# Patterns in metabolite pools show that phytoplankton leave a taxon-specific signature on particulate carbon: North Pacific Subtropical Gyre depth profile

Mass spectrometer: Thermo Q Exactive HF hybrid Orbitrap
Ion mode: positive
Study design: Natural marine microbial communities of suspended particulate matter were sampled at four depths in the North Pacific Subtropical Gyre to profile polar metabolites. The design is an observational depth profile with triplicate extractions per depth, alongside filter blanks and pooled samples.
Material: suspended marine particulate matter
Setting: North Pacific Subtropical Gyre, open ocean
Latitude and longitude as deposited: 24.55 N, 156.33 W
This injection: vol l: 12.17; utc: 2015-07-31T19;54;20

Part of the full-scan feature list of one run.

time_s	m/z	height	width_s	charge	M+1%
154	139.982	5.0e4	191	-	-
155	255.232	4.4e4	171	-	-
155	283.263	4.0e4	169	-	-
155	271.227	3.9e4	130	-	-
155	290.160	2.5e5	4	1	14
155	142.052	3.7e4	2	-	-
156	359.134	5.0e4	9	-	-
156	206.068	2.9e4	3	-	-
157	90.948	3.7e4	108	-	-
157	142.052	3.1e4	2	-	-
158	197.079	3.8e4	3	-	-
158	120.066	3.8e4	137	-	-
160	96.081	9.3e4	165	-	-
160	123.117	6.6e4	12	-	-
160	151.112	3.5e4	36	-	-
162	142.052	3.0e4	7	-	-
163	223.642	3.3e4	4	-	-
163	303.142	1.1e5	4	-	-
164	145.097	1.2e5	153	-	-
164	384.223	9.5e4	6	-	-
164	326.217	5.9e4	4	-	-
164	298.186	5.1e4	4	-	-
164	214.064	5.1e4	64	-	-
164	339.165	5.0e4	6	-	-
164	362.150	4.0e4	4	-	-
164	102.055	2.5e5	162	-	-
164	136.062	2.5e5	12	-	-
164	133.097	2.1e5	147	-	-
164	100.040	2.0e5	155	-	-
164	197.104	1.8e5	154	-	-
164	116.082	1.6e5	173	-	-
164	356.192	1.4e5	5	1	15
164	134.045	1.1e5	126	-	-
164	216.094	1.1e5	45	-	-
164	132.066	8.2e4	120	-	-
164	169.122	7.3e4	14	-	-
164	188.103	7.2e4	100	-	-
164	281.160	6.0e4	4	-	-
164	117.103	6.0e4	180	-	-
164	98.097	3.3e4	162	-	-
164	132.113	3.2e4	125	-	-
164	171.102	2.9e4	5	-	-
164	339.682	3.3e4	4	-	-
165	361.147	2.7e5	5	-	-
165	444.163	4.1e4	5	-	-
167	388.254	7.9e4	5	-	-
167	209.154	3.2e4	120	-	-
167	371.228	4.5e4	5	-	-
167	393.210	3.9e4	4	-	-
167	372.100	3.8e4	109	-	-
167	295.165	5.6e4	5	-	-
167	416.286	2.9e4	4	-	-
168	123.044	3.0e4	7	-	-
169	358.701	5.1e4	5	-	-
169	377.179	1.2e5	7	-	-
169	161.056	4.3e4	117	-	-
169	157.109	3.5e4	140	-	-
169	136.062	2.2e5	4	-	-
169	172.108	1.7e5	133	-	-
169	400.254	4.3e4	7	-	-
169	118.069	4.2e4	6	-	-
169	176.103	4.1e4	91	-	-
169	238.130	3.5e4	132	-	-
169	101.108	3.4e4	144	-	-
170	185.140	5.5e4	157	-	-
170	190.119	3.0e4	105	-	-
170	153.077	3.9e4	149	-	-
170	213.284	3.3e4	13	-	-
171	152.082	4.9e4	149	-	-
172	113.071	3.0e5	169	-	-
172	372.223	6.7e4	7	-	-
172	159.077	5.5e4	113	-	-
172	125.071	1.6e5	175	-	-
172	156.077	1.2e5	158	-	-
172	148.080	3.0e4	81	-	-
172	135.077	1.2e5	153	-	-
172	355.196	5.8e4	8	-	-
172	402.234	2.9e4	4	-	-
173	127.087	2.9e5	164	-	-
173	136.062	2.3e5	4	-	-
173	106.050	8.5e4	140	-	-
173	161.092	4.3e4	127	-	-
173	313.128	5.8e4	5	-	-
174	339.165	5.2e4	8	-	-
175	170.093	1.7e5	152	-	-
175	170.129	4.4e4	153	-	-
175	194.104	3.0e4	7	-	-
175	143.045	3.8e4	147	-	-
176	186.088	8.0e4	119	-	-
176	142.052	3.1e4	5	-	-
176	384.223	6.9e4	7	-	-
177	179.093	4.1e5	152	1	9
177	137.082	1.8e5	178	-	-
177	136.062	1.9e5	2	-	-
177	214.115	4.6e4	20	-	-
178	197.154	3.7e4	11	-	-
178	177.087	3.6e4	113	-	-
179	99.045	2.8e5	4	-	-
179	266.160	2.3e5	4	1	13
179	118.050	1.0e5	143	-	-
179	97.040	4.1e4	158	-	-
179	373.098	3.0e4	98	-	-
179	292.176	3.0e4	4	-	-
180	136.062	2.3e5	3	-	-
180	107.071	1.1e5	6	-	-
180	359.134	5.3e4	19	-	-
181	208.191	7.6e4	5	-	-
181	243.183	6.8e4	5	2	27
181	172.072	4.0e4	144	-	-
181	289.128	1.1e5	6	-	-
181	151.091	4.5e4	4	-	-
181	118.069	4.1e4	23	-	-
181	329.121	3.0e4	6	-	-
181	273.131	3.3e4	4	-	-
182	150.085	1.7e5	5	-	-
182	127.050	1.1e5	80	-	-
182	218.073	4.9e4	5	-	-
182	130.050	3.6e4	145	-	-
182	136.062	2.1e5	3	-	-
182	196.091	1.1e5	6	1	17
184	371.102	1.6e5	137	-	-
185	95.086	1.1e5	163	-	-
186	110.522	4.4e4	59	-	-
187	457.112	7.0e4	5	-	-
187	174.088	5.5e4	135	-	-
187	104.035	5.1e4	122	-	-
187	222.099	3.6e4	4	-	-
187	136.062	2.4e5	4	-	-
187	306.708	1.0e5	11	-	-
188	307.210	3.1e4	13	-	-
189	214.115	4.2e4	8	-	-
190	142.098	4.5e5	164	-	-
190	115.087	2.0e5	163	-	-
190	143.082	1.2e5	159	-	-
190	439.102	7.2e4	5	-	-
190	174.124	7.0e4	103	-	-
190	102.067	5.6e4	114	-	-
190	184.108	5.1e4	149	-	-
190	173.092	4.8e4	95	-	-
190	182.093	3.7e4	137	-	-
190	186.124	3.4e4	134	-	-
190	171.077	3.3e4	109	-	-
190	162.087	2.9e4	76	-	-
191	221.170	7.5e4	5	2	30
191	143.101	3.0e4	137	-	-
192	117.066	3.8e5	170	-	-
192	158.093	1.4e5	162	-	-
192	133.061	1.3e5	147	-	-
192	91.051	7.1e4	117	-	-
192	107.061	6.8e4	152	-	-
192	146.093	6.2e4	75	-	-
192	168.077	5.2e4	112	-	-
192	114.067	3.7e5	169	-	-
192	129.102	1.4e5	170	-	-
192	163.071	8.2e4	119	-	-
192	131.045	6.6e4	162	-	-
192	132.077	4.4e4	77	-	-
192	175.071	4.2e4	99	-	-
192	213.284	3.3e4	18	-	-
192	214.900	3.3e4	17	-	-
192	170.985	3.0e4	109	-	-
193	375.214	2.5e5	5	2	41
194	334.140	1.2e5	6	1	18
195	100.087	2.7e5	172	-	-
195	393.153	1.4e5	4	-	-
195	120.056	3.4e4	167	-	-
195	115.051	2.0e5	177	-	-
196	136.062	2.9e5	5	-	-
196	394.158	2.9e4	4	-	-
196	168.113	7.8e4	153	-	-
196	199.119	4.2e4	136	-	-
196	123.044	4.1e4	11	-	-
196	92.035	3.1e4	134	-	-
197	430.728	4.2e4	5	2	52
197	342.153	3.3e4	4	-	-
198	102.075	5.9e4	167	-	-
198	142.061	4.8e4	158	-	-
198	96.056	3.9e4	166	-	-
198	141.085	3.6e4	162	-	-
199	110.522	4.2e4	9	-	-
199	136.062	2.8e5	4	-	-
199	100.051	3.6e4	191	-	-
200	118.069	3.6e4	4	-	-
201	812.141	3.0e4	58	-	-
201	155.093	8.7e4	163	-	-
201	353.121	3.4e4	7	-	-
202	313.128	9.9e4	5	-	-
202	391.879	3.4e4	5	-	-
202	343.137	3.4e4	4	-	-
202	255.087	3.2e4	5	-	-
203	208.083	7.1e4	4	-	-
203	110.522	4.6e4	4	-	-
203	358.209	1.4e5	4	2	29
203	113.108	2.7e5	163	-	-
203	130.134	8.8e4	182	-	-
203	130.061	8.5e4	148	-	-
203	166.098	7.1e4	153	-	-
203	156.113	5.5e4	154	-	-
203	211.119	4.2e4	119	-	-
203	96.069	3.1e4	132	-	-
